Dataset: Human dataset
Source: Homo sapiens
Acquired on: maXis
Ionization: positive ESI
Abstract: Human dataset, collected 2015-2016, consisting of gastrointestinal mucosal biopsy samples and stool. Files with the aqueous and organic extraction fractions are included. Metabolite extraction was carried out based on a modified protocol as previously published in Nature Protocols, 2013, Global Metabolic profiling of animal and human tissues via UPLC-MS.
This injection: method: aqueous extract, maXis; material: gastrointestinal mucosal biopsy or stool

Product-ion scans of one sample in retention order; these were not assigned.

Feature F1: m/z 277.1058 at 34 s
118.9152 15
119.0365 16
121.0313 19
125.0261 25
126.0954 14
134.9740 14
143.0007 14
145.0164 100
149.0231 19
159.0903 14
163.0282 54
172.9902 15
187.0207 26
189.0470 68
207.0528 27
233.0696 33
251.0823 14
277.1057 44

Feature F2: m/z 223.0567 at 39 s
103.0540 10
107.0599 28
108.0685 85
131.0265 10
132.0866 11
135.0432 9
146.0656 10
154.0092 10
168.0541 11
169.0610 15
179.0040 14
185.0812 86
186.0888 100
187.0911 41
207.1162 11
212.8713 10
221.0589 15
223.0544 16

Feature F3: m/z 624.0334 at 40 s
393.9677 4
413.9747 3
415.9720 3
455.9856 3
475.9941 4
477.9892 7
540.0062 15
541.0066 2
558.0140 5
622.0292 100
624.0316 3

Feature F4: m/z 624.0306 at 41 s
393.9694 4
413.9778 3
415.9738 3
455.9846 2
475.9914 4
477.9875 7
540.0052 15
541.0045 2
558.0149 5
622.0293 100
624.0314 3

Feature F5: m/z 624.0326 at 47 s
289.9422 2
331.9526 3
393.9706 4
413.9758 3
415.9735 2
455.9876 3
475.9929 5
477.9892 7
540.0057 17
558.0148 5
622.0292 100
624.0334 3

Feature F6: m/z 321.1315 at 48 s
100.9893 18
136.0640 23
145.0160 56
163.0262 27
164.0549 18
185.1740 14
187.0940 14
189.0431 50
207.0554 40
233.0691 100
234.0699 15
248.2333 16
251.0853 35
268.8955 24
277.0956 55
278.0899 21
294.3619 14
312.8308 14

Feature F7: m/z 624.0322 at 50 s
331.9542 2
393.9714 4
413.9756 2
415.9719 2
455.9853 4
475.9924 4
477.9883 5
540.0055 15
541.0072 2
558.0148 5
622.0289 100
624.0340 3

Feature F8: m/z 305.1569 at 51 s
97.0324 4
108.0708 17
110.9672 4
116.0132 5
132.0661 4
142.0345 6
154.9728 4
162.0237 7
168.0515 7
179.0582 4
185.0834 17
186.0898 18
187.0512 4
187.0928 6
206.0279 7
221.0387 12
223.0558 11
305.1579 100

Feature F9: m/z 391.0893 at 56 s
112.9717 22
145.0179 59
163.0279 43
178.9597 16
187.0404 16
189.0468 37
207.0533 39
215.1365 19
233.0704 73
251.0772 49
252.0803 14
277.0952 100
278.1012 17
293.0676 23
327.1508 17
329.1738 28
346.0368 15
347.1815 29

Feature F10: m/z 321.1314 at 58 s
100.9888 19
136.0599 20
145.0199 84
154.1203 15
163.0264 47
181.0384 21
187.0283 16
189.0428 100
189.1688 15
207.0550 72
215.0636 16
233.0705 53
250.8804 18
251.0826 22
277.0943 84
295.1074 17
316.8829 15
321.1271 24

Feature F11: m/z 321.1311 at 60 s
100.9911 21
136.0630 27
143.0008 16
145.0175 47
148.0618 12
163.0272 49
168.9307 13
182.0335 13
189.0434 89
190.0437 15
207.0531 41
225.0582 16
233.0688 100
251.0831 34
277.0972 92
278.1040 28
294.8188 13
321.1327 28

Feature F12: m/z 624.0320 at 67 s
331.9541 2
393.9692 3
413.9748 2
415.9725 2
455.9838 3
475.9916 3
477.9881 6
540.0049 11
558.0139 4
622.0283 100
624.0303 3
